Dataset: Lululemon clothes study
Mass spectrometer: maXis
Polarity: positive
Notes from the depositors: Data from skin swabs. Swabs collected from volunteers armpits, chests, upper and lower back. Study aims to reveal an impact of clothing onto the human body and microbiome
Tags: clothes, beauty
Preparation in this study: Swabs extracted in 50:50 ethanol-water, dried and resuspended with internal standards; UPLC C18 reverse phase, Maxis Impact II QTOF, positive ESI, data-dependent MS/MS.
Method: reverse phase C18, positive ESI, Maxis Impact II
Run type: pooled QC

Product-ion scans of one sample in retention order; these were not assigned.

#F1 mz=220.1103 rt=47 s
(85.068 17), (91.058 20), (94.068 29), (95.063 30), (96.060 18), (113.039 15), (116.040 17), (128.091 18), (132.102 39), (173.129 18), (176.117 100), (176.146 17), (185.072 15), (186.933 18), (201.122 17), (202.112 19), (203.110 18), (211.033 17)

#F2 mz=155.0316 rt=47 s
(93.070 26), (110.071 24), (111.081 25), (127.083 8), (135.943 21), (136.948 19), (137.025 18), (138.095 17), (155.031 100)

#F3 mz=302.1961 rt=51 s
(102.093 12), (123.120 6), (129.074 5), (132.988 4), (157.083 7), (159.080 5), (164.075 4), (185.084 5), (187.029 5), (187.983 6), (202.105 12), (203.109 4), (205.039 5), (215.057 4), (222.087 4), (231.089 5), (237.116 4), (302.198 100)

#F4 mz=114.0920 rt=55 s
(97.062 16), (114.092 100)

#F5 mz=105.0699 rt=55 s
(103.054 15), (105.070 100)

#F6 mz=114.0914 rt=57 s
(113.028 9), (113.058 12), (114.062 14), (114.092 100), (114.123 16)

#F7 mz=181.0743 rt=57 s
(95.046 20), (95.085 9), (102.053 9), (123.043 12), (132.967 12), (137.060 11), (141.959 7), (153.084 8), (154.088 9), (159.969 9), (160.045 14), (163.063 12), (165.093 12), (177.978 10), (181.074 100)

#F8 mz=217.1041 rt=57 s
(109.068 16), (113.974 21), (152.080 19), (152.966 11), (153.091 16), (157.081 19), (163.078 13), (171.078 13), (173.074 18), (181.130 16), (183.094 12), (188.127 13), (198.011 12), (199.004 18), (200.092 33), (200.129 17), (202.109 18), (217.103 100)

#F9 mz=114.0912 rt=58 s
(104.307 13), (114.092 100)

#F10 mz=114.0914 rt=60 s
(97.066 15), (114.092 100)

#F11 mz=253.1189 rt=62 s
(115.076 17), (120.079 14), (122.047 20), (125.098 13), (136.073 17), (137.062 17), (166.080 18), (200.028 11), (207.111 45), (208.121 15), (211.120 17), (219.137 12), (234.016 19), (234.150 15), (235.105 28), (244.018 27), (251.096 25), (253.116 100)

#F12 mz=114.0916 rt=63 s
(97.064 11), (114.091 100)

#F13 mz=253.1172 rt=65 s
(101.060 21), (151.099 25), (160.056 26), (166.084 36), (167.085 21), (173.129 20), (177.071 23), (189.095 21), (190.061 36), (198.931 18), (205.095 24), (207.123 23), (223.025 36), (235.108 33), (235.150 18), (235.172 26), (236.928 20), (253.117 100)

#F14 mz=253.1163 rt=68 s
(99.050 4), (101.052 23), (120.084 13), (137.070 17), (162.098 19), (166.082 34), (190.100 13), (207.123 21), (209.085 14), (235.038 12), (235.101 19), (237.123 19), (251.129 17), (253.117 100)

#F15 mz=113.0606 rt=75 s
(113.059 100), (113.287 15)

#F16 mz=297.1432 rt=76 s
(101.062 25), (117.087 10), (139.051 10), (144.103 22), (149.097 7), (152.103 19), (157.084 25), (173.077 25), (180.038 19), (183.095 40), (199.027 19), (201.111 16), (219.067 18), (233.115 20), (240.084 11), (275.041 16), (281.242 14), (297.146 100)

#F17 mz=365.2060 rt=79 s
(123.081 13), (125.098 13), (146.060 14), (156.072 20), (159.069 10), (159.095 12), (160.086 10), (183.097 14), (184.089 12), (188.071 88), (189.072 18), (194.976 11), (205.098 100), (206.097 36), (207.059 13), (207.099 13), (276.122 11), (324.092 11)

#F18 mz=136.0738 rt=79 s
(91.056 11), (136.073 100)

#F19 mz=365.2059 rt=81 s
(116.065 8), (131.031 7), (137.062 7), (146.053 8), (170.058 8), (183.099 12), (188.070 100), (189.079 7), (202.024 9), (205.097 63), (206.066 8), (217.081 8), (231.091 11), (245.086 9), (251.095 14), (317.146 8), (331.136 10), (340.136 10)

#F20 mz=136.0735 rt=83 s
(136.020 11), (136.073 100), (136.118 11), (136.464 3)

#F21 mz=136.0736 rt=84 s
(135.104 9), (136.074 100)

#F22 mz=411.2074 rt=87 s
(173.161 16), (183.100 100), (235.087 20), (249.075 15), (251.097 17), (253.124 17), (259.029 16), (265.067 24), (297.090 18), (297.140 25), (298.130 17), (302.964 15), (304.091 17), (316.045 15), (333.686 14), (347.066 17), (352.175 23), (402.691 25)

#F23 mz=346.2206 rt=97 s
(102.093 23), (121.092 19), (135.048 22), (144.093 22), (145.051 18), (157.087 18), (177.039 23), (182.075 22), (185.127 20), (190.995 20), (213.118 23), (231.146 19), (232.185 25), (233.078 25), (235.123 28), (296.080 21), (331.151 19), (346.222 100)

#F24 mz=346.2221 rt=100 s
(123.116 9), (136.075 11), (145.044 11), (159.074 12), (171.072 10), (193.871 10), (199.099 9), (231.166 10), (232.167 12), (233.072 10), (235.098 10), (242.167 11), (257.038 9), (260.128 9), (267.060 11), (324.060 11), (330.201 14), (346.223 100)

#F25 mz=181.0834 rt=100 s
(113.961 8), (118.927 11), (120.081 14), (123.079 11), (128.032 11), (137.088 11), (139.966 8), (142.054 12), (145.918 14), (159.967 8), (181.082 100)

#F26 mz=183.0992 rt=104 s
(95.083 8), (111.084 9), (113.968 9), (121.098 12), (125.053 12), (137.062 12), (138.095 8), (139.039 10), (141.959 11), (147.024 7), (147.985 9), (155.069 8), (155.091 11), (159.969 31), (165.085 8), (166.103 11), (167.108 9), (183.099 100)

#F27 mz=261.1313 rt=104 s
(95.048 13), (153.081 10), (155.084 16), (172.056 10), (181.138 13), (188.015 8), (188.081 10), (199.113 11), (200.070 11), (219.131 12), (239.091 11), (242.115 12), (242.139 12), (243.027 11), (243.123 9), (245.108 8), (245.142 13), (261.128 100)

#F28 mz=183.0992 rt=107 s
(102.091 20), (107.091 20), (107.927 20), (125.100 16), (128.111 10), (131.974 10), (136.075 24), (141.955 22), (142.052 12), (155.037 11), (159.965 33), (165.088 48), (166.044 18), (177.984 14), (183.099 100)

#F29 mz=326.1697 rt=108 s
(95.061 20), (110.071 14), (122.062 18), (138.088 14), (141.052 20), (149.072 16), (165.109 21), (166.093 17), (185.078 14), (194.099 16), (197.129 14), (206.069 16), (209.119 14), (251.128 16), (282.060 17), (282.184 14), (324.113 16), (326.171 100)

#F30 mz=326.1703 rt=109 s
(95.060 20), (99.080 14), (111.062 19), (120.071 19), (139.047 18), (156.079 16), (159.082 25), (191.158 16), (194.099 20), (213.054 15), (260.129 15), (278.171 14), (279.089 16), (282.186 14), (289.060 15), (294.175 23), (308.145 21), (326.173 100)

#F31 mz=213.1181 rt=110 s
(101.060 17), (121.066 26), (125.988 28), (133.100 21), (167.039 25), (167.108 19), (169.081 31), (170.085 18), (170.118 100), (171.122 21), (183.073 32), (183.100 18), (189.044 25), (192.908 19), (195.103 69), (196.102 23), (197.082 17), (213.117 19)

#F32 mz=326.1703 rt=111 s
(95.046 8), (110.069 9), (112.088 29), (151.112 11), (154.074 10), (160.071 9), (167.111 11), (196.068 9), (235.126 11), (239.205 9), (252.145 11), (253.154 10), (254.160 10), (264.169 9), (265.158 10), (268.152 9), (306.140 9), (326.171 100)

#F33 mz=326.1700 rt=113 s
(110.070 21), (123.085 21), (124.093 23), (152.095 20), (156.076 26), (180.097 17), (187.135 19), (195.113 18), (229.131 24), (231.085 28), (246.160 19), (247.114 23), (253.146 21), (283.109 19), (295.098 20), (304.046 19), (310.167 17), (326.172 100)

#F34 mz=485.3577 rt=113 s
(102.091 23), (185.178 11), (202.106 10), (219.093 8), (221.070 9), (240.105 9), (266.144 11), (278.138 11), (282.148 9), (285.169 15), (297.130 9), (298.140 11), (314.109 8), (346.069 10), (392.201 9), (394.132 9), (470.218 8), (485.357 100)

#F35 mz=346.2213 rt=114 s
(102.093 21), (123.118 11), (131.125 11), (144.135 10), (145.051 18), (172.140 10), (175.121 10), (179.833 13), (186.093 10), (199.109 10), (203.142 14), (215.063 11), (217.159 10), (221.035 13), (241.042 10), (254.069 11), (327.152 11), (346.223 100)

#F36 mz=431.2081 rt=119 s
(97.985 12), (111.079 46), (129.064 28), (130.050 17), (147.073 35), (183.044 19), (201.054 32), (219.065 15), (240.128 12), (257.149 100), (258.153 27), (268.096 24), (270.103 12), (275.159 40), (285.136 12), (287.130 12), (373.104 13), (415.119 35)

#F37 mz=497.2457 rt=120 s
(123.050 6), (142.128 5), (147.046 5), (151.048 5), (169.060 10), (197.129 6), (225.112 9), (226.111 5), (262.107 6), (277.149 6), (280.120 5), (281.137 5), (294.139 7), (297.142 100), (298.102 5), (298.144 25), (299.143 13), (354.177 6)

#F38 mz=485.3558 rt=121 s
(102.092 53), (139.046 5), (171.076 5), (184.156 5), (265.124 5), (283.151 17), (294.131 5), (297.111 7), (297.144 17), (302.201 9), (303.200 10), (304.210 5), (334.101 5), (346.162 5), (353.121 5), (364.209 6), (381.174 5), (485.361 100)

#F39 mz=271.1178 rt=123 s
(114.068 18), (139.038 8), (140.033 8), (151.041 8), (158.067 8), (166.091 9), (203.045 8), (206.087 10), (218.166 10), (224.098 8), (225.086 10), (225.119 21), (228.108 26), (229.098 9), (239.061 8), (252.162 11), (268.962 11), (271.118 100)

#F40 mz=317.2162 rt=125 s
(130.089 22), (144.115 12), (147.020 11), (159.072 16), (176.094 11), (189.132 33), (192.136 12), (199.099 13), (199.144 12), (200.102 18), (203.075 13), (209.171 14), (215.116 12), (231.135 12), (242.133 13), (282.186 12), (315.183 12), (317.218 100)

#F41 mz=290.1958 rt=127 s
(85.029 18), (86.033 9), (112.084 12), (113.100 12), (123.047 22), (139.062 9), (141.055 11), (144.100 15), (147.049 11), (152.078 10), (167.044 9), (171.036 9), (189.066 11), (203.195 13), (205.064 11), (253.089 18), (272.146 10), (290.197 100)

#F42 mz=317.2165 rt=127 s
(116.068 7), (126.104 7), (127.088 6), (130.089 7), (171.060 7), (172.105 10), (185.146 6), (189.137 11), (190.138 6), (200.096 14), (204.047 7), (207.065 6), (231.149 9), (257.198 8), (275.041 6), (299.209 11), (315.114 10), (317.217 100)

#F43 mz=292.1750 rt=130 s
(101.060 34), (122.096 28), (132.066 48), (136.059 27), (155.109 22), (158.112 25), (160.061 53), (167.072 25), (178.071 100), (179.078 39), (188.108 27), (193.139 26), (202.092 24), (235.047 30), (243.143 28), (272.162 23), (276.122 24), (292.174 79)

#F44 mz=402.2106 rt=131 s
(120.079 6), (129.003 6), (139.051 6), (145.049 6), (162.079 12), (185.078 10), (185.097 9), (192.993 7), (202.107 57), (203.109 9), (245.208 6), (248.126 6), (252.019 6), (284.215 5), (301.181 6), (314.959 6), (343.111 5), (402.212 100)

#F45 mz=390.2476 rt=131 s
(102.090 54), (123.121 22), (128.102 21), (159.077 21), (160.111 25), (167.031 32), (176.091 21), (185.056 25), (187.110 22), (188.122 26), (194.057 21), (201.119 24), (273.132 23), (359.681 23), (373.156 24), (382.676 24), (388.194 27), (390.249 100)

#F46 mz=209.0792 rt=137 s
(98.065 15), (107.048 16), (117.093 25), (120.082 30), (147.085 17), (152.031 23), (164.107 19), (178.061 13), (179.072 18), (190.003 19), (190.116 25), (191.105 23), (193.137 14), (194.058 15), (195.060 23), (209.079 100)

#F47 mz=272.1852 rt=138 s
(86.099 5), (96.080 5), (112.075 5), (115.043 6), (123.117 5), (131.086 5), (137.100 5), (140.147 7), (151.109 5), (158.059 5), (213.109 5), (219.022 6), (235.092 6), (237.112 5), (243.107 6), (253.114 5), (268.139 5), (272.184 100)

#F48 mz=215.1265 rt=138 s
(84.950 30), (87.102 46), (97.056 23), (110.106 41), (125.100 46), (139.079 32), (141.052 23), (151.078 35), (153.108 26), (154.121 32), (155.108 100), (157.087 35), (170.097 33), (173.084 23), (196.112 36), (197.120 42), (198.111 33), (198.133 46)

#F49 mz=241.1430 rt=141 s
(86.098 17), (91.056 18), (121.064 18), (123.119 24), (124.120 18), (135.083 15), (155.049 21), (171.125 23), (179.121 20), (183.044 18), (192.980 16), (195.021 16), (197.128 40), (202.107 32), (207.101 25), (220.076 21), (232.122 25), (241.139 100)

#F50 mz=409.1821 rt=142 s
(99.044 13), (121.042 10), (156.135 12), (165.055 8), (171.125 10), (225.046 12), (230.151 9), (244.999 9), (251.123 9), (289.101 9), (295.112 9), (334.140 9), (354.151 9), (387.161 10), (389.186 10), (391.129 9), (407.172 13), (409.184 100)

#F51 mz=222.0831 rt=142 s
(95.050 58), (97.062 68), (99.082 62), (109.100 38), (117.070 54), (137.058 44), (163.076 86), (171.062 34), (177.008 34), (183.038 36), (190.971 40), (192.048 76), (192.073 42), (205.087 100), (209.019 54), (213.079 90), (214.227 12), (222.079 72)

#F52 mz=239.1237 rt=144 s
(95.093 91), (97.076 74), (109.060 82), (121.061 85), (123.079 65), (135.079 76), (137.065 100), (137.100 71), (159.115 71), (171.078 76), (179.096 85), (181.087 91), (192.001 76), (194.082 88), (205.070 97), (220.008 68), (221.080 91), (228.050 97)

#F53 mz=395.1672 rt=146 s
(161.022 15), (175.115 14), (209.079 48), (210.120 14), (211.128 14), (213.153 13), (252.091 15), (263.137 15), (281.108 15), (283.146 17), (293.117 15), (303.116 17), (335.160 38), (348.172 14), (349.198 13), (375.186 13), (392.978 14), (393.207 100)

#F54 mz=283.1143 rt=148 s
(89.063 21), (93.069 22), (114.081 27), (139.052 26), (141.071 25), (167.070 20), (169.083 23), (169.098 23), (205.125 22), (206.093 25), (207.083 20), (207.116 38), (219.142 23), (221.103 25), (265.139 25), (267.113 28), (268.084 23), (283.117 100)

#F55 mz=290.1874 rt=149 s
(102.092 43), (123.046 19), (123.119 100), (124.128 20), (144.066 18), (145.053 19), (147.063 18), (162.080 21), (167.114 21), (181.120 19), (188.128 19), (202.107 46), (204.050 18), (246.174 20), (256.152 27), (271.170 60), (273.142 24), (290.192 85)

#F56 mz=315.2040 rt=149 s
(97.963 19), (102.090 33), (123.115 39), (146.123 20), (151.039 19), (153.074 19), (174.101 33), (175.074 19), (177.090 24), (195.104 20), (195.138 22), (214.140 23), (226.111 19), (246.135 52), (295.163 20), (297.154 23), (297.191 28), (315.207 100)

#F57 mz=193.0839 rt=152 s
(117.089 15), (148.072 6), (175.079 12), (193.082 100)

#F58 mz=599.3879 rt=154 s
(102.075 15), (102.095 25), (133.052 15), (166.161 15), (202.107 18), (216.097 18), (216.119 24), (233.085 24), (297.168 18), (298.198 17), (323.145 18), (341.147 17), (350.133 16), (386.268 18), (416.237 21), (472.180 17), (532.775 17), (599.388 100)

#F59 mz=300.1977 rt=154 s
(99.042 21), (102.091 35), (123.117 31), (124.908 17), (125.095 26), (149.061 35), (153.091 21), (168.137 24), (173.095 21), (191.109 27), (193.138 60), (194.143 17), (202.107 100), (203.072 22), (216.124 32), (245.116 26), (281.175 30), (300.198 97)

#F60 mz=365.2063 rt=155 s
(109.064 24), (119.060 20), (143.108 49), (147.058 24), (147.087 24), (176.097 23), (179.083 22), (180.073 20), (194.126 26), (214.118 24), (216.108 25), (223.061 24), (250.081 23), (329.175 25), (333.070 22), (347.194 39), (363.196 21), (365.207 100)
